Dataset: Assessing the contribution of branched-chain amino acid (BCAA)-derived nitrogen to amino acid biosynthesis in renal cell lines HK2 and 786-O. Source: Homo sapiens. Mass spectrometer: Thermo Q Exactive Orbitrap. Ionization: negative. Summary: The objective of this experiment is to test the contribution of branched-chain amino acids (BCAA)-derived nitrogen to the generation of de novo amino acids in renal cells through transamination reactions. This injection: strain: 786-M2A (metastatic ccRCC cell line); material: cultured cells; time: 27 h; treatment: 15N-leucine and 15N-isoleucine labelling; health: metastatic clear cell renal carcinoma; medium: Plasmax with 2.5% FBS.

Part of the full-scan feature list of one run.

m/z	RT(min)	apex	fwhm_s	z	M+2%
469.002	6.60	1.1e5	11	-	-
474.842	6.60	1.0e5	14	-	-
562.857	6.60	1.0e5	9	-	-
318.060	6.60	9.3e4	10	-	-
78.959	6.60	8.8e4	21	-	-
484.879	6.60	8.5e4	10	-	-
235.931	6.60	7.3e4	36	-	-
413.879	6.60	7.2e4	13	-	-
357.915	6.60	6.1e4	23	-	-
622.822	6.60	6.1e4	9	-	-
282.084	6.60	5.6e4	10	-	-
130.889	6.62	5.8e5	34	1	38
132.946	6.62	3.6e5	23	-	-
150.886	6.62	3.6e5	39	-	-
396.865	6.62	2.7e5	18	1	20
208.845	6.62	1.7e5	34	-	-
96.960	6.62	1.4e5	16	-	-
439.875	6.62	1.4e5	19	-	-
233.934	6.62	1.3e5	38	-	-
212.839	6.62	1.2e5	43	-	-
136.877	6.62	1.0e5	11	-	-
284.774	6.62	8.3e4	16	-	-
262.783	6.62	8.0e4	21	-	-
435.892	6.62	7.1e4	15	-	-
264.781	6.62	6.6e4	21	-	-
519.849	6.62	6.2e4	10	-	-
306.012	6.62	5.4e4	36	-	-
128.892	6.64	5.7e5	34	-	-
234.921	6.64	2.4e5	43	-	-
210.842	6.64	2.0e5	45	-	-
236.928	6.64	1.8e5	36	-	-
292.891	6.64	1.5e5	39	-	-
436.889	6.64	8.0e4	23	-	-
304.015	6.64	7.1e4	31	-	-
242.961	6.64	6.3e4	34	-	-
395.868	6.64	6.1e4	11	-	-
271.147	6.64	5.7e4	6	-	-
154.928	6.64	5.5e4	10	-	-
234.930	6.66	4.5e5	38	-	-
174.946	6.66	3.6e5	28	-	-
